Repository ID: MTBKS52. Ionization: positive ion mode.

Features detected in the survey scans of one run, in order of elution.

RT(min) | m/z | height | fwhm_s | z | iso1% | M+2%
16.86 | 672.630 | 5.6e1 | 12 | - | - | -
16.86 | 509.478 | 2.8e1 | 3 | - | - | -
16.87 | 609.603 | 5.8e1 | 5 | - | - | -
16.87 | 143.067 | 3.1e1 | 13 | - | - | -
16.87 | 518.465 | 2.9e1 | 7 | - | - | -
16.87 | 503.415 | 1.5e1 | 5 | - | - | -
16.87 | 743.688 | 1.1e1 | 5 | - | - | -
16.88 | 534.502 | 5.5e1 | 4 | - | - | -
16.88 | 649.628 | 5.4e1 | 13 | - | - | -
16.88 | 704.694 | 3.9e1 | 6 | - | - | -
16.88 | 685.435 | 2.8e1 | 4 | - | - | -
16.88 | 533.479 | 2.5e1 | 5 | - | - | -
16.88 | 447.894 | 2.3e1 | 7 | - | - | -
16.88 | 484.480 | 2.2e1 | 4 | - | - | -
16.88 | 726.674 | 2.1e1 | 7 | - | - | -
16.88 | 513.522 | 2.0e1 | 12 | - | - | -
16.88 | 478.440 | 1.9e1 | 6 | - | - | -
16.88 | 313.238 | 1.9e1 | 4 | - | - | -
16.88 | 102.128 | 1.0e1 | 3 | - | - | -
16.89 | 690.683 | 5.0e1 | 6 | - | - | -
16.89 | 532.485 | 4.4e1 | 6 | - | - | -
16.89 | 525.511 | 3.8e1 | 14 | - | - | -
16.89 | 553.170 | 2.6e1 | 4 | - | - | -
16.89 | 717.698 | 1.4e1 | 3 | - | - | -
16.90 | 678.669 | 6.4e1 | 9 | - | - | -
16.90 | 614.553 | 5.4e1 | 3 | - | - | -
16.90 | 600.532 | 5.2e1 | 3 | - | - | -
16.90 | 557.089 | 4.8e1 | 5 | - | - | -
16.90 | 551.531 | 4.7e1 | 5 | - | - | -
16.90 | 449.363 | 2.2e1 | 10 | - | - | -
16.90 | 486.491 | 1.8e1 | 5 | - | - | -
16.90 | 809.855 | 1.5e1 | 4 | - | - | -
16.90 | 563.519 | 4.4e1 | 4 | - | - | -
16.91 | 414.267 | 5.6e1 | 12 | - | - | -
16.91 | 560.513 | 5.5e1 | 7 | - | - | -
16.91 | 507.452 | 2.8e1 | 5 | - | - | -
16.91 | 326.879 | 2.0e1 | 7 | - | - | -
16.92 | 661.616 | 4.4e1 | 3 | - | - | -
16.92 | 556.573 | 3.1e1 | 3 | - | - | -
16.92 | 673.873 | 2.0e1 | 3 | - | - | -
